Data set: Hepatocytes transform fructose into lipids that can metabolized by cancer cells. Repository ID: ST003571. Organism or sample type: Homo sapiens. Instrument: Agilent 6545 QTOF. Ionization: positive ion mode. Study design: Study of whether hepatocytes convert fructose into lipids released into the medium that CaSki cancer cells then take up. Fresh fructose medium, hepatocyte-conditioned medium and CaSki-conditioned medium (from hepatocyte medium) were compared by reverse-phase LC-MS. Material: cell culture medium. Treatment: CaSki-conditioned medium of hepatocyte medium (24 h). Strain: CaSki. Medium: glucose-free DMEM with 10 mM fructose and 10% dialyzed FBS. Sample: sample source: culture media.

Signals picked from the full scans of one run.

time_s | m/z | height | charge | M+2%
48 | 515.4 | 5.8e2 | - | -
76 | 485.4 | 3.3e3 | 1 | -
76 | 385.3 | 1.5e3 | - | -
77 | 384.8 | 2.8e3 | - | -
77 | 1171.3 | 1.6e3 | 1 | -
77 | 322.1 | 5.9e2 | - | -
78 | 1149.3 | 3.6e3 | 1 | -
78 | 325.1 | 5.8e2 | - | -
78 | 990.4 | 5.6e3 | 1 | 13
78 | 973.3 | 4.4e3 | 1 | 12
78 | 995.3 | 1.8e3 | 1 | -
79 | 176.1 | 5.2e3 | - | -
79 | 202.2 | 3.1e3 | - | -
79 | 184.1 | 2.4e3 | - | -
79 | 346.1 | 7.1e2 | - | -
79 | 158.1 | 6.3e2 | - | -
79 | 258.1 | 4.0e4 | 1 | 2
79 | 159.1 | 4.9e3 | 1 | -
79 | 182.1 | 2.1e3 | - | -
79 | 194.1 | 1.5e3 | - | -
79 | 185.1 | 1.3e3 | - | -
79 | 169.1 | 1.1e3 | - | -
79 | 166.1 | 1.0e3 | - | -
80 | 192.1 | 3.5e3 | - | -
80 | 165.1 | 2.7e3 | - | -
80 | 265.1 | 1.2e3 | - | -
80 | 175.1 | 1.2e3 | - | -
80 | 242.9 | 9.0e2 | - | -
80 | 239.2 | 7.7e2 | - | -
80 | 305.1 | 6.8e2 | - | -
80 | 370.2 | 6.6e2 | - | -
80 | 175.1 | 3.6e3 | 1 | -
80 | 188.1 | 1.2e3 | - | -
80 | 162.1 | 1.2e3 | - | -
80 | 163.1 | 8.8e2 | - | -
80 | 182.1 | 8.0e2 | - | -
80 | 171.1 | 7.9e2 | - | -
80 | 302.2 | 7.7e2 | - | -
80 | 265.0 | 6.7e2 | - | -
80 | 183.1 | 6.2e2 | - | -
